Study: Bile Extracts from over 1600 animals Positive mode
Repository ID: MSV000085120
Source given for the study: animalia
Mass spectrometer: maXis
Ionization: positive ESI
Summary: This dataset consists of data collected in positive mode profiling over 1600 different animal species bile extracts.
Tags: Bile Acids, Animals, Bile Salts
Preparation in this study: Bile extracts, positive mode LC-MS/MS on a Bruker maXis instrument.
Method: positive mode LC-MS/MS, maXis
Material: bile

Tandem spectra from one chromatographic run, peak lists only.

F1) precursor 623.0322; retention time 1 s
287.947(0.04)
289.939(0.07)
331.952(0.10)
351.962(0.09)
353.955(0.04)
393.970(0.22)
395.968(0.05)
413.978(0.13)
415.972(0.14)
455.989(0.20)
457.983(0.07)
475.996(0.22)
477.989(0.36)
478.985(0.06)
540.006(1.00)
541.007(0.12)
558.017(0.34)
623.031(0.96)

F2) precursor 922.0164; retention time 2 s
301.148(0.06)
565.978(0.06)
644.026(0.09)
645.025(0.05)
922.010(1.00)

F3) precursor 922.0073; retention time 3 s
262.988(0.08)
301.138(0.11)
922.012(1.00)

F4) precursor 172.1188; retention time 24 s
100.067(0.03)
103.036(0.09)
103.054(0.12)
112.087(0.10)
113.053(0.03)
113.097(0.03)
118.040(0.04)
128.049(0.14)
129.062(0.03)
130.007(0.03)
130.064(0.86)
133.053(0.05)
138.012(0.04)
146.060(1.00)
155.096(0.03)
161.042(0.04)

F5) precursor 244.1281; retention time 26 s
98.979(0.08)
99.043(0.11)
104.068(0.15)
110.021(0.06)
113.031(0.15)
114.062(0.06)
115.089(0.06)
127.051(0.27)
129.098(0.11)
146.092(1.00)
158.080(0.07)
164.078(0.07)
166.093(0.07)
183.094(0.12)
184.080(0.07)
197.132(0.08)
212.099(0.08)
244.129(0.56)

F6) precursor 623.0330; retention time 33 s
125.991(0.06)
289.946(0.08)
290.925(0.05)
331.948(0.13)
333.947(0.05)
351.960(0.11)
353.954(0.06)
393.969(0.25)
413.978(0.14)
415.973(0.14)
455.989(0.20)
457.976(0.07)
475.993(0.26)
477.992(0.43)
540.006(0.99)
541.007(0.14)
558.016(0.36)
623.033(1.00)

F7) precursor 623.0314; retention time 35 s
287.946(0.05)
289.942(0.06)
331.952(0.15)
351.960(0.08)
353.954(0.05)
393.970(0.22)
395.968(0.05)
413.977(0.16)
415.970(0.18)
455.988(0.21)
457.990(0.07)
475.992(0.25)
477.987(0.42)
478.986(0.06)
540.006(1.00)
541.008(0.12)
558.016(0.37)
623.033(0.87)

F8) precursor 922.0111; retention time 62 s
147.109(0.10)
169.092(0.06)
175.124(0.16)
211.099(0.05)
213.091(0.06)
408.089(0.07)
677.972(0.06)
922.006(1.00)

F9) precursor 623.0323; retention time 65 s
269.938(0.06)
287.945(0.06)
289.943(0.06)
331.954(0.11)
351.960(0.08)
353.955(0.05)
373.964(0.05)
393.971(0.22)
413.975(0.15)
415.973(0.11)
455.985(0.17)
457.975(0.06)
475.996(0.22)
477.990(0.38)
540.007(1.00)
541.011(0.10)
558.016(0.30)
623.031(0.83)

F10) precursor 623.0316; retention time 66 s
269.936(0.06)
287.945(0.05)
289.947(0.08)
331.952(0.12)
351.959(0.09)
353.955(0.06)
393.970(0.22)
413.976(0.15)
415.971(0.14)
455.988(0.16)
457.981(0.06)
475.994(0.24)
477.989(0.39)
478.982(0.05)
540.006(1.00)
541.009(0.11)
558.018(0.29)
623.031(0.91)

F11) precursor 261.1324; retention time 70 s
102.053(0.07)
103.056(0.06)
106.075(0.06)
114.073(0.07)
130.061(0.06)
132.100(0.09)
136.068(0.06)
144.122(0.07)
152.081(0.06)
154.090(0.05)
157.988(0.07)
197.134(0.16)
261.132(1.00)

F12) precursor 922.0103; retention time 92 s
175.094(0.07)
175.117(0.16)
213.121(0.05)
276.114(0.05)
482.098(0.05)
549.145(0.05)
789.977(0.07)
922.008(1.00)

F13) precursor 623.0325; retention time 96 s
269.935(0.05)
287.949(0.06)
289.942(0.07)
331.954(0.14)
351.961(0.09)
393.969(0.24)
395.964(0.06)
413.978(0.12)
415.972(0.15)
455.986(0.19)
457.984(0.07)
475.997(0.23)
477.990(0.41)
478.987(0.05)
540.004(1.00)
541.011(0.11)
558.015(0.34)
623.032(0.98)

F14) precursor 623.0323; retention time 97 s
287.951(0.05)
289.944(0.07)
329.958(0.06)
331.954(0.14)
351.958(0.09)
393.971(0.23)
413.976(0.13)
415.975(0.16)
455.986(0.18)
457.980(0.06)
475.993(0.25)
477.990(0.39)
478.996(0.05)
540.005(1.00)
541.009(0.13)
558.018(0.33)
559.023(0.05)
623.033(0.96)

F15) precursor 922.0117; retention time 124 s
173.076(0.06)
175.107(0.11)
196.161(0.05)
303.092(0.07)
357.192(0.06)
922.016(1.00)

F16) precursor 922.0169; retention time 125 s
175.119(0.12)
297.202(0.05)
303.189(0.06)
304.105(0.06)
330.149(0.06)
473.122(0.06)
494.220(0.05)
576.080(0.06)
922.006(1.00)

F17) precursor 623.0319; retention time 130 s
287.947(0.06)
289.945(0.07)
331.955(0.13)
351.959(0.10)
353.954(0.05)
393.971(0.26)
395.967(0.05)
413.978(0.16)
415.971(0.14)
455.988(0.22)
457.984(0.07)
475.995(0.26)
477.989(0.35)
478.978(0.05)
540.006(1.00)
541.008(0.13)
558.017(0.36)
623.032(0.89)

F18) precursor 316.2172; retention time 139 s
116.070(0.09)
123.120(0.06)
155.116(0.06)
159.114(0.08)
165.137(0.06)
171.148(0.06)
173.126(0.24)
175.076(0.06)
175.090(0.07)
185.094(0.06)
190.092(0.07)
196.100(0.07)
216.122(0.09)
218.092(1.00)
219.067(0.10)
219.090(0.17)
232.143(0.06)
257.090(0.08)

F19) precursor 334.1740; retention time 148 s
116.070(0.21)
117.079(0.10)
120.079(1.00)
130.048(0.10)
132.102(0.06)
148.070(0.10)
169.116(0.06)
173.124(0.08)
174.145(0.06)
180.097(0.06)
187.083(0.10)
187.108(0.18)
187.145(0.22)
188.105(0.09)
191.116(0.07)
193.085(0.06)
200.067(0.07)
307.043(0.06)

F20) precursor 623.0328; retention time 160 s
289.945(0.07)
291.940(0.05)
331.951(0.11)
351.962(0.10)
353.956(0.05)
373.962(0.04)
393.971(0.23)
413.974(0.14)
415.972(0.15)
455.983(0.18)
457.979(0.07)
475.995(0.20)
477.991(0.40)
540.005(1.00)
541.009(0.16)
558.017(0.35)
559.018(0.05)
623.033(1.00)

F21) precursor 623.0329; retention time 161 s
289.942(0.08)
329.953(0.05)
331.953(0.15)
351.959(0.10)
393.972(0.20)
395.965(0.06)
413.973(0.16)
415.971(0.13)
455.987(0.25)
457.981(0.06)
475.990(0.23)
477.990(0.40)
539.906(0.06)
540.005(1.00)
541.011(0.10)
558.017(0.35)
559.023(0.05)
623.031(0.88)

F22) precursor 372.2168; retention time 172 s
98.100(0.04)
116.071(0.03)
170.069(0.04)
172.085(0.13)
184.075(0.04)
200.076(0.05)
209.082(0.04)
214.100(0.05)
216.074(0.10)
218.088(0.05)
238.096(0.04)
243.086(1.00)
244.067(0.04)
245.076(0.03)
260.088(0.03)
285.103(0.09)
339.115(0.08)
357.117(0.18)

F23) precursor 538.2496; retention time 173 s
114.055(0.16)
120.080(1.00)
121.066(0.09)
131.076(0.11)
159.078(0.38)
176.108(0.15)
177.075(0.10)
186.091(0.13)
199.055(0.11)
203.119(0.12)
221.126(0.31)
231.112(0.20)
249.122(0.13)
260.121(0.22)
261.126(0.46)
262.112(0.11)
270.111(0.11)
344.137(0.09)

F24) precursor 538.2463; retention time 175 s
120.080(1.00)
121.082(0.13)
131.077(0.12)
159.075(0.43)
176.104(0.20)
177.088(0.09)
186.096(0.17)
203.125(0.07)
221.123(0.13)
227.093(0.06)
243.109(0.08)
249.112(0.08)
260.083(0.09)
260.122(0.44)
261.119(0.32)
316.164(0.10)
344.156(0.11)
407.188(0.12)

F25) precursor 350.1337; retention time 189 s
133.093(0.04)
146.052(0.03)
147.119(0.04)
164.048(0.03)
173.086(0.04)
187.097(0.03)
192.095(0.05)
201.103(0.13)
213.101(0.06)
228.090(0.03)
229.041(0.05)
229.096(1.00)
230.099(0.13)
231.094(0.03)
241.087(0.03)
255.126(0.03)
268.078(0.03)
272.103(0.04)

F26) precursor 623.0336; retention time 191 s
289.944(0.08)
291.942(0.05)
331.954(0.13)
351.962(0.08)
393.971(0.23)
395.969(0.05)
413.973(0.15)
415.967(0.13)
455.991(0.20)
457.983(0.05)
475.995(0.23)
477.991(0.39)
478.981(0.05)
540.008(1.00)
541.009(0.12)
558.016(0.29)
559.022(0.05)
623.032(0.92)

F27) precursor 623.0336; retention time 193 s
289.944(0.09)
329.958(0.06)
331.953(0.13)
351.960(0.08)
353.958(0.06)
373.963(0.05)
393.971(0.19)
395.968(0.05)
413.978(0.14)
415.974(0.16)
455.988(0.21)
457.987(0.07)
475.994(0.24)
477.990(0.39)
540.006(0.99)
541.014(0.14)
558.018(0.33)
623.032(1.00)

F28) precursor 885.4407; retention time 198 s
126.055(0.05)
167.115(0.03)
169.104(0.04)
195.114(0.10)
219.139(0.04)
247.145(0.09)
259.095(0.03)
363.200(0.04)
441.247(0.03)
445.191(0.11)
492.247(0.04)
542.242(0.30)
543.248(0.07)
639.148(0.05)
639.299(1.00)
640.306(0.31)
641.295(0.06)
885.437(0.07)

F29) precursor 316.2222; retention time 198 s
159.065(0.14)
159.098(0.41)
171.148(0.39)
182.057(0.11)
184.088(0.31)
199.142(0.12)
213.066(0.17)
213.106(0.13)
217.120(0.10)
217.151(0.13)
218.087(0.24)
226.075(0.23)
241.098(0.28)
255.105(0.15)
256.088(0.16)
258.083(0.18)
275.109(1.00)
283.078(0.12)

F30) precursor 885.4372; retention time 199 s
126.054(0.06)
167.117(0.05)
195.110(0.11)
219.154(0.03)
247.141(0.10)
263.136(0.03)
344.207(0.03)
363.198(0.04)
413.220(0.03)
445.193(0.15)
492.252(0.06)
542.245(0.26)
543.251(0.10)
544.247(0.03)
639.295(1.00)
640.300(0.27)
641.298(0.08)
885.432(0.06)

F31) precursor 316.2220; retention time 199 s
159.098(0.25)
171.151(0.17)
173.131(0.09)
184.086(0.26)
199.142(0.10)
212.115(0.05)
217.100(0.09)
218.092(0.12)
230.093(0.08)
241.061(0.05)
241.092(0.05)
255.084(0.06)
258.092(0.10)
273.097(0.08)
275.109(1.00)
276.084(0.05)
276.112(0.12)
283.081(0.11)

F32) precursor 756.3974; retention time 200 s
126.055(0.06)
167.119(0.08)
169.094(0.05)
187.105(0.03)
195.115(0.14)
208.098(0.03)
219.146(0.10)
227.114(0.05)
247.141(0.16)
316.144(0.15)
317.156(0.08)
344.192(0.07)
413.206(0.73)
414.149(0.04)
414.206(0.12)
510.255(1.00)
511.251(0.29)
512.258(0.05)

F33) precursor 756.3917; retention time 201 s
126.057(0.05)
143.118(0.04)
167.121(0.06)
169.099(0.09)
195.111(0.08)
219.089(0.05)
219.144(0.07)
241.129(0.04)
247.114(0.05)
247.143(0.13)
316.142(0.21)
317.155(0.06)
413.201(0.60)
414.209(0.10)
510.254(1.00)
511.187(0.05)
511.260(0.27)
512.254(0.05)

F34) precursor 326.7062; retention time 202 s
103.049(0.16)
108.038(0.12)
116.059(0.39)
125.030(0.12)
133.084(0.26)
152.062(0.12)
153.069(0.34)
183.150(0.45)
185.072(0.14)
185.165(1.00)
213.062(0.16)
213.104(0.13)
228.099(0.21)
229.145(0.18)
233.036(0.27)
248.143(0.17)
251.047(0.21)
265.148(0.13)

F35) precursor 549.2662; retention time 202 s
116.071(0.41)
120.080(1.00)
121.083(0.17)
126.019(0.17)
141.065(0.21)
159.075(0.18)
177.103(0.63)
187.107(0.69)
198.088(0.98)
205.099(0.56)
216.097(0.47)
219.108(0.21)
276.134(0.23)
292.127(0.52)
335.174(0.79)
363.165(0.48)
406.202(0.28)
434.205(0.23)

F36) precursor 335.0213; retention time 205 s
120.082(0.02)
129.108(0.01)
136.061(0.02)
137.020(0.02)
153.071(0.01)
173.128(0.02)
174.135(0.01)
187.148(0.01)
188.146(0.01)
199.078(0.10)
200.079(0.02)
204.126(0.02)
224.143(0.01)
227.070(0.05)
237.056(0.02)
255.064(1.00)
256.068(0.21)
257.070(0.02)

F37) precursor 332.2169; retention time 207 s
101.072(0.09)
120.071(0.05)
128.104(0.10)
129.102(0.09)
132.102(0.10)
169.094(0.05)
169.122(0.05)
173.131(0.26)
174.134(0.05)
187.147(0.44)
199.079(0.12)
201.124(0.06)
215.139(0.04)
230.098(0.05)
231.171(0.04)
233.146(0.18)
255.061(1.00)
267.142(0.04)

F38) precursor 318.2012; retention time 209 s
110.069(0.05)
112.083(0.07)
114.066(0.10)
114.091(0.09)
129.087(0.05)
133.100(0.06)
146.068(0.05)
158.055(0.05)
159.112(1.00)
160.113(0.09)
169.082(0.10)
175.121(0.07)
177.094(0.06)
187.101(0.05)
196.107(0.05)
218.096(0.11)
243.111(0.14)
275.111(0.07)

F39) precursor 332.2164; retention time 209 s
117.075(0.15)
120.079(0.11)
128.107(0.24)
132.103(0.48)
144.048(0.12)
148.081(0.11)
169.079(0.16)
169.130(0.22)
173.128(0.60)
174.134(0.14)
187.144(0.52)
197.122(0.19)
199.083(0.14)
201.127(0.20)
215.136(0.15)
233.146(1.00)
255.064(0.80)
332.219(0.29)

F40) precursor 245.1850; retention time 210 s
117.101(0.05)
118.061(0.04)
129.100(0.03)
130.063(0.08)
145.074(0.16)
157.064(0.05)
170.072(0.24)
171.076(0.07)
172.085(0.74)
173.089(0.19)
190.098(0.05)
198.065(0.41)
199.066(0.11)
200.080(0.12)
216.076(1.00)
217.077(0.20)
218.090(0.05)
243.087(0.51)

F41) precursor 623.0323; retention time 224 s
289.944(0.08)
291.940(0.05)
329.958(0.07)
331.955(0.14)
351.958(0.07)
353.951(0.06)
393.969(0.22)
413.977(0.15)
415.973(0.14)
455.985(0.18)
457.988(0.07)
475.995(0.22)
477.988(0.41)
478.982(0.05)
540.006(1.00)
541.009(0.13)
558.016(0.33)
623.034(0.91)

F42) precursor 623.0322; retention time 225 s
125.991(0.04)
287.947(0.04)
289.941(0.06)
331.954(0.12)
333.947(0.04)
351.960(0.07)
373.968(0.04)
393.970(0.21)
413.979(0.14)
415.973(0.12)
455.987(0.19)
457.984(0.06)
475.994(0.20)
477.990(0.36)
540.007(1.00)
541.005(0.11)
558.016(0.31)
623.030(0.89)

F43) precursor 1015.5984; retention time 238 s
208.064(0.14)
209.067(0.02)
337.250(0.18)
338.251(0.05)
462.140(0.02)
462.266(1.00)
463.267(0.28)
464.269(0.10)
465.270(0.02)
480.276(0.24)
481.277(0.07)
482.281(0.02)
498.288(0.29)
499.293(0.09)
500.292(0.03)
516.296(0.44)
517.300(0.13)
518.303(0.05)

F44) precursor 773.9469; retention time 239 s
126.021(0.02)
208.063(0.22)
209.066(0.02)
337.251(0.25)
338.255(0.07)
462.266(1.00)
463.269(0.29)
464.267(0.09)
465.268(0.02)
480.276(0.21)
481.280(0.07)
482.275(0.02)
498.288(0.23)
499.290(0.07)
500.287(0.02)
516.298(0.40)
517.301(0.12)
518.300(0.04)

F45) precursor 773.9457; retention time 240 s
126.019(0.15)
208.067(0.13)
337.250(0.31)
338.253(0.12)
462.264(0.60)
463.266(0.22)
464.209(0.09)
464.283(1.00)
465.289(0.24)
466.283(0.10)
480.276(0.31)
481.273(0.18)
482.287(0.15)
498.284(0.16)
504.313(0.09)
516.297(0.09)
518.214(0.11)
520.273(0.12)

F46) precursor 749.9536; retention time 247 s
126.021(0.01)
201.163(0.02)
208.063(0.02)
215.180(0.01)
339.268(0.03)
340.269(0.01)
464.281(1.00)
465.284(0.30)
466.282(0.09)
467.283(0.02)
482.292(0.12)
483.295(0.03)
484.297(0.01)
500.305(0.02)

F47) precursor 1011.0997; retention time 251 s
462.268(0.18)
464.282(1.00)
465.284(0.30)
466.275(0.10)
480.277(0.08)
482.293(0.47)
483.296(0.15)
498.285(0.10)
500.302(0.17)
501.310(0.06)
504.276(0.08)
516.299(0.25)
517.305(0.07)
522.286(0.72)
523.288(0.22)
524.287(0.08)
999.603(0.08)
1000.608(0.06)

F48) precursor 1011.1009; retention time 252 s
462.266(0.13)
464.280(1.00)
465.284(0.31)
466.281(0.09)
480.277(0.05)
482.291(0.47)
483.297(0.14)
484.293(0.04)
498.284(0.11)
500.299(0.19)
501.307(0.07)
504.278(0.10)
516.298(0.25)
522.283(0.78)
523.292(0.24)
524.287(0.10)
999.607(0.10)
1000.608(0.06)

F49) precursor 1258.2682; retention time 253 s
464.283(1.00)
465.284(0.26)
466.279(0.09)
482.291(0.71)
483.296(0.22)
500.302(0.45)
501.301(0.12)
502.310(0.06)
516.302(0.15)
522.286(0.45)
523.285(0.14)
981.598(0.06)
999.604(0.61)
1000.609(0.35)
1001.592(0.13)
1021.586(0.26)
1022.578(0.10)
1023.596(0.06)

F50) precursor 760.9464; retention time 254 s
148.003(0.03)
201.162(0.02)
208.063(0.04)
339.272(0.03)
462.269(0.04)
464.282(1.00)
465.284(0.31)
466.285(0.12)
482.292(0.10)
483.290(0.04)
486.266(0.25)
487.270(0.07)
488.268(0.03)
504.274(0.23)
505.278(0.07)
522.284(0.48)
523.291(0.13)
524.283(0.05)

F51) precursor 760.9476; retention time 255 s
147.998(0.03)
208.064(0.04)
339.267(0.04)
464.178(0.05)
464.282(1.00)
465.286(0.31)
466.279(0.11)
482.292(0.14)
483.290(0.05)
484.314(0.02)
486.265(0.24)
487.266(0.07)
488.264(0.03)
504.274(0.19)
505.273(0.07)
522.285(0.56)
523.290(0.18)
524.288(0.07)

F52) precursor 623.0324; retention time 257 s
269.937(0.05)
287.948(0.06)
289.942(0.08)
331.953(0.13)
351.962(0.09)
353.956(0.05)
393.971(0.22)
413.977(0.17)
415.973(0.14)
455.986(0.19)
457.985(0.07)
475.993(0.25)
477.989(0.41)
478.985(0.05)
540.007(1.00)
541.008(0.13)
558.016(0.38)
623.032(0.99)

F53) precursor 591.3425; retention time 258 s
126.016(0.02)
135.108(0.02)
159.121(0.01)
175.149(0.01)
184.136(0.01)
208.070(0.02)
217.156(0.01)
218.161(0.01)
250.174(0.02)
262.109(0.01)
399.323(0.01)
465.329(0.01)
466.244(0.02)
466.331(0.21)
467.333(0.09)
468.345(0.02)
545.340(0.01)
591.344(1.00)

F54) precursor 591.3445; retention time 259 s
126.016(0.03)
161.113(0.02)
173.119(0.02)
175.145(0.04)
210.152(0.03)
217.157(0.06)
218.163(0.03)
251.107(0.02)
414.317(0.02)
422.317(0.02)
464.278(0.03)
465.337(0.02)
466.267(0.05)
466.328(0.24)
467.329(0.09)
468.330(0.02)
589.315(0.03)
591.345(1.00)

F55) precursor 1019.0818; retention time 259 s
462.265(0.16)
463.267(0.05)
464.281(1.00)
465.285(0.28)
466.273(0.07)
480.274(0.07)
482.293(0.40)
483.297(0.10)
484.299(0.05)
498.286(0.09)
500.306(0.16)
504.271(0.07)
516.303(0.19)
517.301(0.13)
522.286(0.54)
523.237(0.05)
523.294(0.09)
999.597(0.08)

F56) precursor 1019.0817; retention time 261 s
462.265(0.10)
463.276(0.05)
464.196(0.06)
464.282(1.00)
465.286(0.33)
466.283(0.09)
482.293(0.34)
483.297(0.10)
500.298(0.11)
501.295(0.05)
504.281(0.08)
516.297(0.18)
517.280(0.05)
517.310(0.06)
522.284(0.45)
523.287(0.12)
999.608(0.04)
1001.548(0.05)

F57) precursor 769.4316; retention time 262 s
161.138(0.03)
201.158(0.04)
215.185(0.04)
300.132(0.03)
321.249(0.03)
339.269(0.07)
464.280(1.00)
465.288(0.24)
466.240(0.03)
466.287(0.08)
482.283(0.05)
483.292(0.03)
486.275(0.03)
502.233(0.06)
503.235(0.05)
504.265(0.03)
522.283(0.06)
523.284(0.03)

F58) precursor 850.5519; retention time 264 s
126.022(0.01)
161.133(0.02)
175.149(0.02)
189.160(0.01)
201.164(0.06)
202.162(0.02)
203.177(0.02)
208.066(0.03)
215.179(0.03)
288.122(0.02)
339.268(0.07)
340.269(0.03)
354.172(0.02)
382.207(0.04)
464.282(1.00)
465.285(0.25)
466.282(0.10)
482.293(0.05)

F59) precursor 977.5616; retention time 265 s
126.023(0.04)
208.066(0.02)
215.182(0.02)
335.233(0.06)
339.267(0.02)
353.244(0.10)
354.248(0.05)
460.250(0.07)
464.280(0.76)
465.190(0.02)
465.285(0.22)
466.281(0.09)
478.261(1.00)
479.265(0.26)
480.262(0.10)
482.287(0.08)
483.302(0.02)
500.292(0.02)

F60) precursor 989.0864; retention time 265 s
126.024(0.01)
464.141(0.01)
464.283(1.00)
465.198(0.02)
465.285(0.30)
466.282(0.08)
467.283(0.02)
478.261(0.48)
479.265(0.19)
480.260(0.05)
481.254(0.02)
482.163(0.01)
482.292(0.43)
483.296(0.12)
484.293(0.03)
500.307(0.12)
501.310(0.03)
502.300(0.02)

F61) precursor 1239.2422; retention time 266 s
464.281(1.00)
465.284(0.29)
466.289(0.07)
467.288(0.03)
478.263(0.19)
479.269(0.12)
482.293(0.75)
483.290(0.22)
484.291(0.06)
500.301(0.45)
501.309(0.11)
502.301(0.04)
977.553(0.06)
999.467(0.04)
999.604(0.35)
1000.598(0.21)
1001.620(0.10)
1002.595(0.06)

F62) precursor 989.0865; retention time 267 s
340.273(0.01)
460.257(0.01)
464.165(0.03)
464.282(1.00)
465.282(0.31)
466.287(0.09)
467.287(0.03)
478.260(0.62)
479.265(0.18)
480.264(0.04)
481.263(0.02)
482.293(0.37)
483.292(0.11)
484.291(0.05)
500.306(0.16)
501.309(0.07)
502.308(0.02)
977.582(0.01)

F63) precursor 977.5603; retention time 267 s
126.020(0.03)
201.163(0.02)
208.067(0.03)
335.240(0.07)
342.173(0.02)
353.244(0.14)
354.249(0.02)
460.251(0.06)
464.282(0.87)
465.286(0.25)
466.285(0.07)
478.127(0.03)
478.261(1.00)
479.183(0.02)
479.263(0.33)
480.259(0.14)
482.288(0.08)
483.299(0.03)

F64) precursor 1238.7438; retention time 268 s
464.189(0.06)
464.281(1.00)
465.284(0.36)
466.282(0.08)
478.264(0.28)
479.269(0.08)
482.292(0.95)
483.298(0.25)
484.300(0.08)
485.298(0.03)
500.299(0.46)
501.304(0.13)
978.574(0.03)
981.602(0.06)
999.609(0.43)
1000.610(0.25)
1001.613(0.12)
1002.630(0.05)

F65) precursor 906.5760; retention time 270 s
126.021(0.01)
175.148(0.01)
201.164(0.02)
208.061(0.02)
215.179(0.01)
339.268(0.04)
340.272(0.01)
353.245(0.15)
354.174(0.01)
354.251(0.04)
464.281(1.00)
465.285(0.31)
466.283(0.08)
467.284(0.01)
482.292(0.11)
483.297(0.03)
484.287(0.01)
500.302(0.02)

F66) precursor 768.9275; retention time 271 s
126.018(0.03)
201.163(0.03)
215.178(0.04)
339.270(0.06)
464.147(0.03)
464.282(1.00)
465.188(0.03)
465.282(0.33)
466.282(0.08)
482.283(0.06)
483.284(0.03)
486.271(0.05)
502.221(0.06)
503.232(0.04)
504.276(0.05)
520.227(0.02)
522.286(0.14)
523.281(0.04)

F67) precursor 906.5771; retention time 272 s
126.020(0.02)
201.164(0.03)
208.065(0.02)
215.180(0.01)
288.124(0.01)
302.138(0.01)
339.263(0.04)
353.246(0.16)
354.172(0.01)
354.251(0.04)
464.281(1.00)
465.284(0.28)
466.284(0.08)
467.284(0.01)
482.291(0.08)
483.298(0.03)
500.306(0.02)

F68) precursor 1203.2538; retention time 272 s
464.280(1.00)
465.286(0.25)
466.284(0.12)
482.293(0.75)
483.298(0.23)
484.293(0.14)
500.240(0.05)
500.302(0.51)
501.317(0.20)
522.289(0.06)
523.277(0.06)
906.544(0.05)
906.593(0.11)
999.601(0.35)
1000.617(0.21)
1001.540(0.05)
1001.609(0.11)
1002.610(0.05)

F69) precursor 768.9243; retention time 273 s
201.166(0.06)
208.063(0.06)
339.270(0.06)
464.150(0.02)
464.281(1.00)
465.195(0.03)
465.286(0.32)
466.233(0.03)
466.282(0.07)
467.275(0.03)
482.287(0.09)
486.262(0.07)
502.228(0.08)
504.247(0.05)
504.278(0.05)
520.255(0.03)
522.287(0.13)
523.284(0.04)

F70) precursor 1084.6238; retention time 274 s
201.162(0.03)
339.269(0.05)
373.274(0.15)
464.281(1.00)
465.209(0.03)
465.285(0.32)
466.278(0.08)
482.238(0.03)
482.297(0.15)
483.298(0.04)
500.300(0.06)
549.291(0.04)
549.343(0.07)
550.353(0.04)
567.326(0.10)
568.358(0.03)
585.367(0.08)
586.344(0.03)

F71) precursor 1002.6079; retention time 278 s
201.163(0.01)
208.064(0.01)
339.267(0.02)
464.281(1.00)
465.285(0.31)
466.283(0.10)
467.285(0.02)
482.292(0.14)
483.295(0.04)
484.292(0.01)
500.303(0.03)
501.305(0.01)

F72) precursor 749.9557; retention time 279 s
126.020(0.01)
201.164(0.02)
208.063(0.02)
215.178(0.01)
288.125(0.01)
339.269(0.04)
354.172(0.01)
464.281(1.00)
465.285(0.33)
466.282(0.09)
467.284(0.02)
482.288(0.11)
483.297(0.03)
484.290(0.01)
500.301(0.02)

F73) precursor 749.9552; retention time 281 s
126.021(0.02)
175.150(0.02)
201.163(0.02)
208.063(0.02)
215.179(0.01)
288.126(0.01)
321.258(0.01)
339.266(0.04)
354.173(0.01)
382.204(0.01)
464.282(1.00)
465.285(0.31)
466.282(0.10)
467.282(0.02)
482.293(0.13)
483.296(0.04)
484.298(0.01)
500.304(0.02)

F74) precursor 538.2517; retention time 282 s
111.048(0.03)
121.090(0.03)
126.025(0.03)
147.995(0.04)
161.133(0.05)
175.112(0.07)
255.210(0.04)
335.231(0.04)
353.240(0.03)
438.337(0.05)
478.252(0.04)
502.235(0.06)
503.233(0.04)
505.272(0.03)
520.241(0.21)
521.249(0.07)
522.221(0.03)
538.250(1.00)
